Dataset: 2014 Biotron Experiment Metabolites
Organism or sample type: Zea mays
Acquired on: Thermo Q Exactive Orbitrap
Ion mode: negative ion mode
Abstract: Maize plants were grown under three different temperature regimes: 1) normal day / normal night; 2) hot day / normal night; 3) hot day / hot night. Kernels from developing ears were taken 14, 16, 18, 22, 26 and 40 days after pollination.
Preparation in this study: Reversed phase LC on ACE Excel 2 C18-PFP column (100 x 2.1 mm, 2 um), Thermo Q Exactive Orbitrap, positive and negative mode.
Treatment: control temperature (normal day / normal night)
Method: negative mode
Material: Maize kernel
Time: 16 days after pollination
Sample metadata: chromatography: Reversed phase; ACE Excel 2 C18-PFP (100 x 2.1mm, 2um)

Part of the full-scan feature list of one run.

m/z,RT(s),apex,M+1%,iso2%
309.2065,819,1.6e5,-,-
345.1316,819,1.5e5,18,-
413.1181,819,3.1e4,-,-
343.2842,819,3.0e4,-,-
327.1957,820,8.1e4,28,-
629.3167,820,4.1e4,38,-
530.3010,820,2.8e4,-,-
529.3002,821,3.3e4,-,-
190.0162,821,3.1e4,-,-
569.2106,822,7.6e4,27,-
247.1333,822,7.0e4,-,-
501.2244,823,2.3e5,25,5
295.2281,823,1.4e5,-,-
385.9377,823,2.3e4,-,-
259.0361,824,8.6e4,-,-
323.1888,825,1.0e5,23,-
478.2917,826,1.4e5,26,-
208.0982,826,3.3e4,-,-
546.2794,826,2.8e4,-,-
256.0979,826,4.6e4,24,-
509.2863,829,8.3e4,27,-
381.2258,829,5.4e4,-,-
666.2740,829,2.3e4,-,-
676.3045,830,3.2e5,33,-
480.3040,830,7.6e4,28,-
812.2771,830,4.7e4,-,-
530.3008,831,1.1e5,30,43
744.2943,831,9.6e4,40,-
629.3163,831,9.4e4,33,-
598.2896,831,5.0e4,-,-
551.2987,831,2.7e4,-,-
365.2316,832,4.2e4,20,-
343.0241,832,3.0e4,-,-
297.2424,832,3.1e5,21,-
477.0239,832,1.5e5,26,10
363.0309,832,8.9e4,22,-
222.0764,833,6.8e4,10,-
271.2285,833,3.1e4,-,-
407.2050,833,2.5e4,-,-
367.2857,833,2.3e4,-,-
